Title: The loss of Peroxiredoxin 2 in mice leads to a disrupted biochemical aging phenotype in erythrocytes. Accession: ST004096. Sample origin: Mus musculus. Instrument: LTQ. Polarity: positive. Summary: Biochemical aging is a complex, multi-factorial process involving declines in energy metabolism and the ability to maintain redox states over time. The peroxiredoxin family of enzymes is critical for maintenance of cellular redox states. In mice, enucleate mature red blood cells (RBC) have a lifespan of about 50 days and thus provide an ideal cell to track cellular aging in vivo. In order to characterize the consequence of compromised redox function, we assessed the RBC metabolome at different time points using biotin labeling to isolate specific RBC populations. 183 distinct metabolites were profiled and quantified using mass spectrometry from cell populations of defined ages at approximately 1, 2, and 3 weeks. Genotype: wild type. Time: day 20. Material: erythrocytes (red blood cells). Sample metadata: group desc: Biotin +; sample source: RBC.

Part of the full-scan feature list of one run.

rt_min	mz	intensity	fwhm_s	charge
5.16	243.3	4.8e4	2	-
5.16	694.9	4.6e4	1	1
5.16	621.5	4.5e4	2	-
5.16	320.1	4.4e4	2	-
5.16	319.3	3.9e4	2	-
5.16	289.2	3.3e4	3	-
5.16	449.5	3.0e4	2	-
5.16	616.3	3.0e4	3	1
5.16	672.7	2.5e4	4	-
5.16	504.1	2.1e4	6	-
5.16	677.8	2.1e4	4	-
5.16	716.6	2.0e4	3	-
5.16	373.0	1.6e4	2	-
5.16	530.4	1.2e4	6	-
5.16	703.3	1.2e4	6	-
5.16	452.2	1.1e4	9	-
5.16	583.3	1.0e4	3	-
5.16	144.2	8.8e3	4	-
5.17	478.9	4.5e4	2	-
5.17	836.1	2.9e4	5	-
5.17	341.2	2.8e4	7	-
5.17	694.2	1.7e4	4	-
5.17	504.8	1.5e4	2	-
5.17	468.3	1.5e4	6	-
5.17	762.4	4.2e4	1	1
5.17	832.3	2.9e4	1	-
5.17	718.4	2.5e4	7	-
5.17	577.2	1.0e4	2	-
5.18	350.1	5.2e4	2	-
5.18	403.5	3.9e4	2	-
5.18	589.7	1.3e4	4	-
5.19	163.2	2.4e4	10	-
5.19	798.5	2.1e4	2	-
5.19	488.3	2.5e4	2	-
5.19	754.2	2.4e4	3	-
5.19	733.2	1.7e4	3	-
5.19	909.5	1.5e4	3	-
5.19	715.3	1.2e4	2	-
5.19	651.6	1.2e4	3	-
5.19	842.3	1.1e4	3	-
5.19	628.5	9.7e3	8	-
5.19	510.2	9.3e3	2	-
5.19	587.3	8.0e3	8	-
5.20	340.2	4.0e4	3	-
5.20	491.0	3.7e4	2	-
5.20	460.0	3.2e4	4	-
5.20	489.3	3.1e4	5	-
5.20	458.1	2.4e4	3	-
5.20	472.8	2.3e4	2	-
5.20	800.5	2.1e4	3	-
5.20	512.1	2.1e4	4	-
5.20	666.0	1.9e4	2	-
5.20	462.1	1.6e4	4	-
5.21	425.4	4.8e4	6	1
5.21	351.2	4.7e4	6	-
5.21	349.2	4.4e4	2	-
5.21	379.4	3.9e4	2	-
5.21	387.3	3.7e4	3	-
5.21	374.0	3.2e4	4	-
5.21	645.4	2.9e4	2	-
5.21	664.4	2.9e4	2	-
5.21	490.3	2.4e4	4	-
5.21	619.4	2.4e4	2	-
5.21	214.2	2.4e4	5	-
5.21	766.3	2.2e4	2	-
5.21	486.2	2.1e4	12	-
5.21	740.5	1.9e4	2	-
5.21	529.3	1.2e4	3	-
5.21	636.5	1.0e4	4	-
5.21	570.2	9.7e3	2	-
5.21	797.6	9.3e3	4	-
5.21	410.2	4.1e4	20	-
5.21	157.2	3.2e4	12	-
5.21	742.2	3.0e4	2	-
5.21	679.5	2.5e4	4	-
5.21	673.6	2.4e4	2	-
5.21	779.0	2.3e4	4	-
5.21	777.3	2.1e4	7	-
5.21	504.4	1.7e4	10	-
5.21	572.2	1.3e4	3	-
5.21	218.3	1.2e4	4	-
5.21	761.7	1.1e4	4	-
5.22	235.2	5.1e4	4	-
5.22	245.2	5.0e4	10	-
5.22	276.1	4.7e4	2	-
5.22	320.3	3.1e4	3	-
5.22	436.0	2.7e4	2	-
5.22	237.2	2.5e4	5	-
5.22	215.2	2.5e4	7	-
5.22	780.3	2.2e4	4	-
5.22	704.3	1.4e4	5	-
5.22	507.3	9.4e3	3	-
5.22	816.4	7.4e3	3	-
5.23	410.6	4.5e4	3	-
5.23	171.2	4.2e4	24	-
5.23	249.2	2.7e4	8	-
5.23	439.4	2.5e4	4	-
5.23	716.4	2.0e4	3	-
5.23	675.6	1.6e4	2	-
5.23	699.9	1.6e4	4	-
